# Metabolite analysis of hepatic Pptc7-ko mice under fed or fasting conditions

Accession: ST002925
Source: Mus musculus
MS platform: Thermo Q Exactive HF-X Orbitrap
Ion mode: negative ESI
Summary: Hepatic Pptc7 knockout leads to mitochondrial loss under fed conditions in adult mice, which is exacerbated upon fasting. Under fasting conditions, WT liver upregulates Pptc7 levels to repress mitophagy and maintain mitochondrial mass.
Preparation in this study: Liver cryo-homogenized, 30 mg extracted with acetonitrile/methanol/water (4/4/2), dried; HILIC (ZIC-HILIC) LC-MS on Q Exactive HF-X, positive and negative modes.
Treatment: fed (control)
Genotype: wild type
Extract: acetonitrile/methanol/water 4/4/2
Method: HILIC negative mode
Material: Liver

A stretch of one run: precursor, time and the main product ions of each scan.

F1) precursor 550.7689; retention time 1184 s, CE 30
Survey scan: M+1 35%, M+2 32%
m/z (Th)   Int.
274.8811   106
508.8124   28
532.7583   559
550.7692   999

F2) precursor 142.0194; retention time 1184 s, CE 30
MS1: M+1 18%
m/z (Th)   Int.
51.9323    449
59.0127    983
60.0161    999
65.9520    390
94.9189    378
104.9854   433

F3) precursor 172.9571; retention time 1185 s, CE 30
m/z (Th)   Int.
154.9465   999
172.9572   125

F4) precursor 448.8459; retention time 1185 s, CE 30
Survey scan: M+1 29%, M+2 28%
m/z (Th)   Int.
412.8250   999

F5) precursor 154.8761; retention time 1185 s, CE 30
m/z (Th)   Int.
59.0128    999

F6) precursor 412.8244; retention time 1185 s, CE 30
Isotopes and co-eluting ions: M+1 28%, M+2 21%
m/z (Th)   Int.
82.9531    38
254.9066   11
370.8679   6
412.8249   999

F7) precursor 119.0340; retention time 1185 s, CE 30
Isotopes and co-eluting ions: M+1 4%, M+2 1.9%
m/z (Th)   Int.
61.0047    649
85.8898    999
95.9930    778
111.9625   800

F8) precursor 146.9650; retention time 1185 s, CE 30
m/z (Th)   Int.
57.7844    117
59.8372    118
61.9872    999
62.1781    105
78.0319    98
78.2531    96
85.8852    159

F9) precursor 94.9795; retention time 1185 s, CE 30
m/z (Th)   Int.
76.9690    999
94.9796    261

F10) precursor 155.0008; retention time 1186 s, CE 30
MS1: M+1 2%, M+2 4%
m/z (Th)   Int.
59.0128    999

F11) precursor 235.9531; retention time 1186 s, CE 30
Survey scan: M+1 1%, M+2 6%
m/z (Th)   Int.
61.9873    999

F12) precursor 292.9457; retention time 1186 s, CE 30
m/z (Th)   Int.
232.9244   255
274.8808   999

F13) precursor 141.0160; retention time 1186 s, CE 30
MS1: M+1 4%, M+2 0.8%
m/z (Th)   Int.
53.0697    160
59.0127    999
64.9235    180
64.9307    214
94.1065    167
95.0904    157
121.1174   196

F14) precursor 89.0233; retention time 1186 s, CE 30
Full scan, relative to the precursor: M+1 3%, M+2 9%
m/z (Th)   Int.
60.9920    28
71.0129    27
87.0078    18
89.0235    999

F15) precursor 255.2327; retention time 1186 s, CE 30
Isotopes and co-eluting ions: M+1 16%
m/z (Th)   Int.
154.9465   225
172.9572   219
176.9286   16
194.9391   30
236.9375   19
255.2328   999

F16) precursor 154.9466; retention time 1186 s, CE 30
m/z (Th)   Int.
59.0127    999
154.9465   145

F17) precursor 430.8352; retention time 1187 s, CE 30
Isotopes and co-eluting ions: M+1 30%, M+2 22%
m/z (Th)   Int.
412.8248   999

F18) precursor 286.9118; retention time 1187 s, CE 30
m/z (Th)   Int.
232.9245   999

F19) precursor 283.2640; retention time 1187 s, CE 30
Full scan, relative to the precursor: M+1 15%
m/z (Th)   Int.
59.0128    9
201.0250   20
283.2642   999

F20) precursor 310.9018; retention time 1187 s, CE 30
m/z (Th)   Int.
274.8808   999
292.8915   553

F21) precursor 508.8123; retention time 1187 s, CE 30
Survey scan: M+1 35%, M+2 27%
m/z (Th)   Int.
412.8245   41
490.8019   361
508.8126   999

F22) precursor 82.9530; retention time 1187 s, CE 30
m/z (Th)   Int.
66.9581    40
82.9531    999

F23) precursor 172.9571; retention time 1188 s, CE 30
m/z (Th)   Int.
154.9465   999
172.9572   130

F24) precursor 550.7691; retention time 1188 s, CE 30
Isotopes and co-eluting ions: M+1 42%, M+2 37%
m/z (Th)   Int.
264.9617   20
274.8809   108
358.3643   19
415.8252   25
532.7586   464
550.7695   999

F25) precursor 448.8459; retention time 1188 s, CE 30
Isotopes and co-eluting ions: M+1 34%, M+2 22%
m/z (Th)   Int.
412.8248   999

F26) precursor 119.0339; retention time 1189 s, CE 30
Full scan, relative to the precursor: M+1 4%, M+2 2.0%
m/z (Th)   Int.
75.0535    995
80.8816    975
85.8853    999
101.0062   987

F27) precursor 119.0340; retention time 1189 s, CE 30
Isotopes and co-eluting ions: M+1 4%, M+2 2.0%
m/z (Th)   Int.
52.2071    741
53.3111    743
56.7289    792
63.4348    937
63.5790    974
66.1621    819
91.7169    956
93.1310    851
94.0287    999
105.5362   921

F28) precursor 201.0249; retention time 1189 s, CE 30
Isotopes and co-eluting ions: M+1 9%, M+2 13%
m/z (Th)   Int.
59.0127    999
157.0348   107
201.0249   278

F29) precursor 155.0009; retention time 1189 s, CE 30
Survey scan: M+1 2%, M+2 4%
m/z (Th)   Int.
59.0127    999

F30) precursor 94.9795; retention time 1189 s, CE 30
m/z (Th)   Int.
76.9690    999
94.9796    272

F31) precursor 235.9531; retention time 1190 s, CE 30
m/z (Th)   Int.
61.9872    999

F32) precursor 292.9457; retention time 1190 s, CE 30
m/z (Th)   Int.
232.9244   264
274.8808   999

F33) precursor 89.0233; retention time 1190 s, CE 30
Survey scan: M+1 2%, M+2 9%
m/z (Th)   Int.
60.9920    26
71.0128    39
72.0344    16
87.0079    19
89.0234    999

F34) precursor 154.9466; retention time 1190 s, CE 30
m/z (Th)   Int.
59.0128    999
154.9465   128

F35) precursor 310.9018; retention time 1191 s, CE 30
m/z (Th)   Int.
274.8808   999
292.8914   538

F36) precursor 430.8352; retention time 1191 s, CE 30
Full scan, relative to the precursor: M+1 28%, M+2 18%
m/z (Th)   Int.
412.8249   999

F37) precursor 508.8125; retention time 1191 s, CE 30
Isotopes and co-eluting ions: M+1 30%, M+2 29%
m/z (Th)   Int.
412.8245   44
490.8019   409
508.8127   999

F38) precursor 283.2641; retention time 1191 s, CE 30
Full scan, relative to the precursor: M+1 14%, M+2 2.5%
m/z (Th)   Int.
59.0127    8
201.0248   25
283.2640   999

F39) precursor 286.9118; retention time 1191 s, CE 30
m/z (Th)   Int.
232.9244   999

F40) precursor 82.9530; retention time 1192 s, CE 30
m/z (Th)   Int.
66.9581    38
82.9531    999

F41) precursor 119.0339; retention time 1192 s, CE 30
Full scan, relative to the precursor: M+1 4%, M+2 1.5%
m/z (Th)   Int.
55.7317    819
61.9873    904
68.5301    944
68.7241    880
68.8407    915
71.6204    822
85.7572    947
87.9800    846
94.0287    997
108.3157   901
108.5787   946
110.5549   877
111.3746   879
115.2053   999

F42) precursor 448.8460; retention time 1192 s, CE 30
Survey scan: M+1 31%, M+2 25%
m/z (Th)   Int.
412.8250   999

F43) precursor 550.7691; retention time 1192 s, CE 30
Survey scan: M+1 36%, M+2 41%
m/z (Th)   Int.
56.9959    22
226.8642   25
226.8774   61
235.1039   22
274.8810   120
340.8215   21
381.3550   24
532.7584   503
550.7693   999

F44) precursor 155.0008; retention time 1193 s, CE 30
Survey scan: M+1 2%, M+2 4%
m/z (Th)   Int.
59.0127    999

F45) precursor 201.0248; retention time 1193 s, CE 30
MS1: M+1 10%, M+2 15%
m/z (Th)   Int.
59.0128    999
157.0348   110
201.0248   271

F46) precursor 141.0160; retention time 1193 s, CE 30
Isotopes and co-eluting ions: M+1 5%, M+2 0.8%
m/z (Th)   Int.
59.0128    999
79.0904    241
84.9083    221
99.0037    214

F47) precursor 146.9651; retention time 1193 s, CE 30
m/z (Th)   Int.
50.7436    97
53.6692    102
60.5752    103
61.9873    999
62.3674    103
65.5262    117
73.7664    122
81.7313    96
99.1841    131
132.4629   109

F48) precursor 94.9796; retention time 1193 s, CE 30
m/z (Th)   Int.
76.9690    999
94.9796    253

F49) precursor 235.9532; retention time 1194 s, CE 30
m/z (Th)   Int.
61.9872    999

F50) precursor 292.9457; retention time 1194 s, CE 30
m/z (Th)   Int.
232.9244   260
274.8809   999

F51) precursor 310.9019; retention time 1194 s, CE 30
m/z (Th)   Int.
274.8809   999
292.8914   558

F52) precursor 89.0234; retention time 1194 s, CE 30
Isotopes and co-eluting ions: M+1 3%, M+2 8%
m/z (Th)   Int.
60.9920    52
71.0127    16
87.0074    16
89.0234    999

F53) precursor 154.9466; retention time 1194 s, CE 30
m/z (Th)   Int.
59.0127    999
154.9465   139

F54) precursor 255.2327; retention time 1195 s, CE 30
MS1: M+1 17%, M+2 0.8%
m/z (Th)   Int.
154.9466   202
172.9572   212
176.9287   13
194.9393   30
236.9378   15
255.2328   999

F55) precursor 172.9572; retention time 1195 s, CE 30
m/z (Th)   Int.
154.9465   999
172.9572   132

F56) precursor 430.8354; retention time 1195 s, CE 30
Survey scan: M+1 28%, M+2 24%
m/z (Th)   Int.
412.8248   999

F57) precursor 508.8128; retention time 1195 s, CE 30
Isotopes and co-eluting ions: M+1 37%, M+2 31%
m/z (Th)   Int.
412.8248   42
490.8020   370
508.8127   999

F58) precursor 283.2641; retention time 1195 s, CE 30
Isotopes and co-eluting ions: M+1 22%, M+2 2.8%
m/z (Th)   Int.
59.0127    9
201.0250   22
283.2643   999

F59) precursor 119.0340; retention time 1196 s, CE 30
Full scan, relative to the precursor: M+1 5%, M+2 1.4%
m/z (Th)   Int.
61.9873    999
82.9879    919
92.9564    946
105.0772   974

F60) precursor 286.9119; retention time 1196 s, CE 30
m/z (Th)   Int.
232.9243   999

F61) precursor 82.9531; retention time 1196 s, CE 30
m/z (Th)   Int.
66.9581    36
82.9531    999

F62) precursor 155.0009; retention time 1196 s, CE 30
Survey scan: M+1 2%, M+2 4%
m/z (Th)   Int.
59.0127    999

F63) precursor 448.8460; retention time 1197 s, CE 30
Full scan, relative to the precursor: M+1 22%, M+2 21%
m/z (Th)   Int.
412.8250   999

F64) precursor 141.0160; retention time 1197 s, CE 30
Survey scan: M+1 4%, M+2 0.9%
m/z (Th)   Int.
59.0128    999
60.8388    210
61.6082    218
80.2100    196
90.0021    246
94.3406    222
105.5694   196
109.8714   191
133.4238   198

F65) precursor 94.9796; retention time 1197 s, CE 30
m/z (Th)   Int.
76.9691    999
94.9797    274

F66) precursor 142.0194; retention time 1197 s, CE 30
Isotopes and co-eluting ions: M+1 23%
m/z (Th)   Int.
59.0127    999
60.0160    800
66.0807    393

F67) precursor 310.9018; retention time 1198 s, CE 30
m/z (Th)   Int.
274.8811   999
292.8916   590

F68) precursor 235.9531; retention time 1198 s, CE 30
m/z (Th)   Int.
61.9873    999

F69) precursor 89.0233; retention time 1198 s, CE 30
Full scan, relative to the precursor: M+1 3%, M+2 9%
m/z (Th)   Int.
54.0356    12
59.0128    15
60.9921    38
64.0613    18
71.0129    19
74.9921    14
89.0234    999

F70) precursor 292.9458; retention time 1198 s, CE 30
m/z (Th)   Int.
232.9244   280
274.8809   999

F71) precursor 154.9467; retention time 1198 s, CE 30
m/z (Th)   Int.
59.0127    999
154.9465   145

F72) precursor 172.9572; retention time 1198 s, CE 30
m/z (Th)   Int.
154.9465   999
172.9572   131

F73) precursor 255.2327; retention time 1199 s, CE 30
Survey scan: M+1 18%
m/z (Th)   Int.
154.9465   187
172.9573   213
176.9286   16
194.9393   34
236.9377   19
255.2329   999

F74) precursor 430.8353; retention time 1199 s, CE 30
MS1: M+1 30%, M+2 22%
m/z (Th)   Int.
412.8249   999

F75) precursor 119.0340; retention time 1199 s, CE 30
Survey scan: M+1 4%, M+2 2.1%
m/z (Th)   Int.
58.2616    728
61.2039    818
61.2336    689
61.7779    999
62.9790    767
67.9891    675
71.2378    767
73.7257    986
77.8619    741
91.6712    753
95.6947    928
104.2168   837
107.2852   781
108.7715   878

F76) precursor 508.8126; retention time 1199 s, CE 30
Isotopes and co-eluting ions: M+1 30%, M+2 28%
m/z (Th)   Int.
412.8245   43
490.8017   385
508.8124   999

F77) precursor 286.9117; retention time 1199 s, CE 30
m/z (Th)   Int.
232.9243   999

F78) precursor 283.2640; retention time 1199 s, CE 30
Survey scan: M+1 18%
m/z (Th)   Int.
59.0127    6
201.0249   22
283.2641   999

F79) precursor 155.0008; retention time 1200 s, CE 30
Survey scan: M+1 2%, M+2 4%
m/z (Th)   Int.
59.0127    999

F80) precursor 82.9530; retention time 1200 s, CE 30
m/z (Th)   Int.
66.9581    34
82.9531    999

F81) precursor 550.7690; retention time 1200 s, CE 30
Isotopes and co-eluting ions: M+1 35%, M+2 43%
m/z (Th)   Int.
274.8808   110
532.7584   557
550.7693   999

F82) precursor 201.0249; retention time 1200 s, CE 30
m/z (Th)   Int.
59.0127    999
157.0348   100
201.0250   288

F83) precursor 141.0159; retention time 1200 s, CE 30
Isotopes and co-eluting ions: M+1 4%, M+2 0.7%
m/z (Th)   Int.
50.0703    253
59.0111    256
59.0128    999
86.0429    275
123.9113   259

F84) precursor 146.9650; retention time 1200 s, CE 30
m/z (Th)   Int.
61.3405    71
61.9872    999
63.7221    69
66.8077    77
85.2885    86

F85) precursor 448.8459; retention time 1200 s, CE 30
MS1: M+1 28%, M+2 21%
m/z (Th)   Int.
412.8248   999

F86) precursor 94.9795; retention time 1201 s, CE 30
m/z (Th)   Int.
76.9690    999
94.9796    278

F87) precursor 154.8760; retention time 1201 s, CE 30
m/z (Th)   Int.
59.0128    999

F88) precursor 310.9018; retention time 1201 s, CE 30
m/z (Th)   Int.
274.8808   999
292.8914   571

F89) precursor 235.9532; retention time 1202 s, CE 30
m/z (Th)   Int.
61.9872    999

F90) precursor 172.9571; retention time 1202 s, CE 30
m/z (Th)   Int.
154.9465   999
172.9572   126

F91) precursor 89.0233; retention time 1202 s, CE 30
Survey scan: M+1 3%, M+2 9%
m/z (Th)   Int.
60.9919    28
76.0153    13
87.0049    17
87.0079    19
89.0234    999
